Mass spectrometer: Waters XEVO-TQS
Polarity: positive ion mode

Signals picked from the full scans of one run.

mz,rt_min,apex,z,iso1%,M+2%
181.239,13.53,1.4e7,-,-,-
181.175,13.55,1.7e7,-,-,-
834.290,13.55,1.6e7,-,-,-
326.049,13.56,1.4e7,-,-,-
516.746,13.58,1.5e7,-,-,-
536.397,13.58,1.5e7,-,-,-
488.453,13.60,1.3e7,-,-,-
687.139,13.62,1.5e7,-,-,-
268.498,13.62,1.3e7,-,-,-
401.971,13.65,1.3e7,-,-,-
457.663,13.67,1.5e7,-,-,-
760.939,13.67,1.5e7,-,-,-
325.985,13.69,1.4e7,-,-,-
761.003,13.71,1.5e7,-,-,-
388.720,13.75,1.4e7,-,-,-
401.907,13.76,1.4e7,-,-,-
571.411,13.82,1.3e7,-,-,-
326.626,13.84,1.4e7,-,-,-
240.586,13.85,1.3e7,-,-,-
570.003,13.91,1.5e7,-,-,-
326.561,13.93,1.5e7,-,-,-
487.941,13.93,1.5e7,-,-,-
541.838,13.93,1.2e7,-,-,-
485.700,13.95,1.6e7,-,-,-
349.159,13.95,1.3e7,-,-,-
460.672,13.98,1.6e7,-,-,-
687.139,14.00,1.5e7,-,-,-
612.441,14.00,1.4e7,-,-,-
831.346,14.02,1.3e7,-,-,-
488.197,14.07,1.5e7,-,-,-
761.195,14.07,1.4e7,-,-,-
401.907,14.07,1.4e7,-,-,-
570.771,14.07,1.4e7,-,-,-
388.720,14.07,1.2e7,-,-,-
612.505,14.09,1.3e7,-,-,-
240.586,14.11,1.4e7,-,-,-
268.498,14.13,1.4e7,-,-,-
349.031,14.15,1.4e7,-,-,-
325.985,14.18,1.3e7,-,-,-
488.389,14.18,1.3e7,-,-,-
